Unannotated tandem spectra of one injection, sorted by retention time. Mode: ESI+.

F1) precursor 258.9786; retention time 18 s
|Product m/z|Relative|
|:---|:---|
|86.1004|9|
|87.1014|7|
|98.9824|22|
|104.1072|59|
|124.9766|8|
|124.9984|88|
|126.0049|6|
|144.0990|13|
|145.1017|5|
|154.9664|43|
|163.0416|5|
|166.0637|5|
|184.0733|100|

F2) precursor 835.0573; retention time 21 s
|Product m/z|Relative|
|:---|:---|
|154.9677|15|
|198.9576|4|
|215.0145|7|
|236.9965|17|
|258.9776|100|
|259.9802|7|
|276.9884|6|
|451.0039|54|
|452.0080|7|
|494.9689|3|

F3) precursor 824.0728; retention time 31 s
|Product m/z|Relative|
|:---|:---|
|203.0507|100|
|204.0542|9|
|236.9945|6|
|258.9756|6|
|322.9627|3|
|466.9730|12|
|494.9723|14|
|495.9611|3|
|644.0106|59|
|645.0106|13|

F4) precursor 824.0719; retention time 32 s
|Product m/z|Relative|
|:---|:---|
|203.0506|100|
|204.0525|12|
|226.0200|4|
|236.9965|7|
|244.0727|4|
|258.9927|4|
|510.9372|4|
|570.8901|3|
|644.0077|52|
|645.0071|6|
|646.0050|5|

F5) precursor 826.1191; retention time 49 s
|Product m/z|Relative|
|:---|:---|
|146.0596|4|
|188.0696|43|
|189.0713|4|
|203.0516|3|
|205.0956|10|
|622.0284|100|
|623.0331|12|

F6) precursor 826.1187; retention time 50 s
|Product m/z|Relative|
|:---|:---|
|146.0600|4|
|188.0695|40|
|189.0728|4|
|205.0965|10|
|622.0294|100|
|623.0322|11|

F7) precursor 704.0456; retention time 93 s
|Product m/z|Relative|
|:---|:---|
|83.0210|6|
|602.0302|14|
|643.9193|5|
|644.0100|100|
|645.0131|15|

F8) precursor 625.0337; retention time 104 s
|Product m/z|Relative|
|:---|:---|
|393.9703|5|
|455.9865|4|
|475.9942|5|
|477.9897|7|
|540.0071|16|
|558.0200|5|
|622.0294|100|
|623.0336|32|

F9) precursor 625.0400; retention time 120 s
|Product m/z|Relative|
|:---|:---|
|393.9693|4|
|455.9888|4|
|475.9935|3|
|477.9898|6|
|540.0057|15|
|541.0076|4|
|558.0171|6|
|622.0287|100|
|623.0328|34|

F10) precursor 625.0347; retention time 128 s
|Product m/z|Relative|
|:---|:---|
|393.9720|5|
|455.9853|3|
|475.9956|4|
|477.9861|6|
|540.0046|17|
|541.0071|4|
|558.0142|6|
|622.0287|100|
|623.0316|31|

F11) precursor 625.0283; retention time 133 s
|Product m/z|Relative|
|:---|:---|
|393.9674|4|
|455.9854|4|
|475.9932|4|
|477.9874|6|
|540.0050|17|
|541.0076|4|
|558.0157|6|
|622.0285|100|
|623.0320|32|

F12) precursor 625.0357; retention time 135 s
|Product m/z|Relative|
|:---|:---|
|393.9689|4|
|455.9887|3|
|475.9920|4|
|477.9887|6|
|540.0059|16|
|541.0132|4|
|558.0168|5|
|622.0285|100|
|623.0322|31|

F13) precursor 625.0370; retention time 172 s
|Product m/z|Relative|
|:---|:---|
|393.9681|4|
|455.9846|4|
|475.9924|3|
|477.9881|6|
|540.0067|16|
|541.0085|4|
|558.0170|5|
|622.0287|100|
|623.0317|32|

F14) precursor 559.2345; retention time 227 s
|Product m/z|Relative|
|:---|:---|
|115.0382|8|
|123.0823|11|
|145.0972|7|
|205.1138|6|
|223.1323|16|
|291.1886|11|
|303.1902|8|
|358.4066|6|
|367.2079|100|
|368.2099|15|
|408.0327|5|
|469.2421|7|
|559.2347|20|

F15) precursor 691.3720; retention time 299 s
|Product m/z|Relative|
|:---|:---|
|231.0895|3|
|241.0747|4|
|259.0845|13|
|365.1628|100|
|366.1664|19|
|383.1735|28|
|384.1779|5|

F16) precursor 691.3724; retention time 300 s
|Product m/z|Relative|
|:---|:---|
|231.0893|3|
|241.0747|6|
|259.0848|17|
|287.1163|3|
|297.1020|3|
|365.1627|100|
|366.1645|19|
|383.1728|20|
|384.1760|5|

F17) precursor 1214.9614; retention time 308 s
|Product m/z|Relative|
|:---|:---|
|120.0812|10|
|126.0556|12|
|144.0666|9|
|161.0918|10|
|167.0319|19|
|186.0748|28|
|189.0861|10|
|197.0415|10|
|204.0867|55|
|217.0811|21|
|256.0782|13|
|274.0903|100|
|275.0931|16|
|288.1158|13|
|292.1025|33|
|316.1068|7|
|366.1429|10|
|495.1831|7|

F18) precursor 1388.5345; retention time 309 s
|Product m/z|Relative|
|:---|:---|
|126.0558|13|
|161.0915|12|
|167.0369|14|
|186.0748|29|
|189.0888|10|
|190.0869|7|
|197.0425|22|
|204.0854|20|
|205.0899|8|
|214.0739|8|
|217.0800|10|
|274.0595|11|
|274.0906|100|
|288.1221|8|
|292.1022|49|
|293.1116|19|
|341.1812|8|
|366.1313|7|

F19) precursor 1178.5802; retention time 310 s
|Product m/z|Relative|
|:---|:---|
|138.0529|11|
|144.0652|19|
|161.0966|11|
|168.0633|12|
|173.0923|13|
|179.0366|10|
|186.0766|58|
|189.0883|13|
|204.0855|45|
|205.0901|12|
|217.0809|12|
|256.0855|12|
|274.0907|100|
|288.1158|24|
|292.1010|29|
|293.1058|10|
|532.1873|12|
|1097.6012|12|

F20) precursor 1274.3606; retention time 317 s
|Product m/z|Relative|
|:---|:---|
|101.0682|18|
|119.0819|13|
|129.1012|32|
|136.0740|22|
|226.1184|29|
|230.1124|100|
|231.1168|14|
|245.0762|10|
|354.1793|18|
|358.1705|69|
|359.1741|16|
|462.2203|43|
|469.2039|13|
|575.3031|29|
|729.2892|12|
|761.4073|31|
|874.4946|28|
|875.4996|10|

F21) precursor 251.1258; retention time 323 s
|Product m/z|Relative|
|:---|:---|
|121.0284|15|
|135.0436|44|
|136.0440|7|
|139.0371|46|
|140.0421|6|
|152.0437|3|
|153.0526|58|
|154.0564|9|
|205.1244|3|
|209.1167|100|
|210.1186|17|

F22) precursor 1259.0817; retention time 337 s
|Product m/z|Relative|
|:---|:---|
|120.0789|13|
|129.0995|12|
|136.0747|11|
|147.0772|9|
|169.0941|6|
|216.0970|7|
|230.1122|8|
|248.1222|35|
|270.1437|18|
|311.1451|8|
|319.1566|6|
|365.1819|6|
|398.2017|15|
|416.2136|100|
|417.2140|19|
|440.2133|23|
|441.2071|6|
|702.3449|7|

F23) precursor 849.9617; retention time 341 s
|Product m/z|Relative|
|:---|:---|
|101.0717|6|
|103.0547|5|
|120.0779|13|
|129.1008|15|
|136.0785|11|
|187.1087|7|
|207.1105|11|
|250.0938|6|
|298.1487|5|
|307.1196|6|
|314.1280|5|
|385.1121|5|
|437.1446|7|
|437.1908|100|
|438.1967|27|
|439.2020|10|
|468.7047|5|
|695.9909|6|

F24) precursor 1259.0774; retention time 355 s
|Product m/z|Relative|
|:---|:---|
|104.1072|13|
|120.0788|11|
|136.0748|17|
|147.0766|13|
|169.0937|7|
|230.1125|13|
|248.1253|34|
|270.1457|14|
|288.1495|7|
|376.1995|5|
|398.2038|18|
|416.2126|100|
|417.2170|22|
|440.2136|11|
|490.2873|6|
|526.2591|7|
|544.2766|8|
|678.3438|6|

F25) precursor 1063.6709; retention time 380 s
|Product m/z|Relative|
|:---|:---|
|104.1062|21|
|184.0721|43|
|502.3280|5|
|520.3389|100|
|521.3422|26|
|522.3447|5|
|526.3289|4|
|542.3205|7|
|544.3389|94|
|545.3420|27|
|546.3453|5|
|1063.6719|24|

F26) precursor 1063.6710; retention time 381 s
|Product m/z|Relative|
|:---|:---|
|104.1062|36|
|184.0725|53|
|483.2468|16|
|484.2514|4|
|502.3271|6|
|520.3393|100|
|521.3428|26|
|522.3472|5|
|526.3287|6|
|542.3212|37|
|543.3255|11|
|544.3387|93|
|545.3422|27|
|546.3454|5|
|1063.6729|12|

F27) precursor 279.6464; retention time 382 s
|Product m/z|Relative|
|:---|:---|
|86.0978|13|
|104.1064|46|
|112.9920|11|
|118.9200|7|
|124.9967|10|
|131.0007|13|
|136.9303|14|
|149.0169|12|
|162.9470|17|
|172.9527|22|
|180.9548|9|
|181.0169|6|
|184.0724|100|
|185.0762|15|
|190.9624|31|
|198.9664|18|
|216.9781|53|
|228.9791|20|

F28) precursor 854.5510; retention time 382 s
|Product m/z|Relative|
|:---|:---|
|104.1060|35|
|146.9799|4|
|483.2471|98|
|484.2521|22|
|485.2525|4|
|542.3207|100|
|543.3251|31|
|544.3284|4|

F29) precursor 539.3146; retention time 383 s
|Product m/z|Relative|
|:---|:---|
|104.1059|28|
|146.9605|3|
|146.9812|23|
|184.0727|16|
|337.1962|5|
|337.2722|21|
|338.2840|3|
|439.2110|5|
|473.2016|6|
|483.2480|100|
|502.3260|6|

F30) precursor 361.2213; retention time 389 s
|Product m/z|Relative|
|:---|:---|
|111.0059|28|
|129.0171|100|
|130.0194|6|
|139.0016|26|
|140.0063|4|
|147.0247|4|
|157.0135|9|
|213.1108|6|

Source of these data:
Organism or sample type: Homo sapiens
Mass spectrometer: maXis
Material: plasma
Study: S aureus infection biomarkers
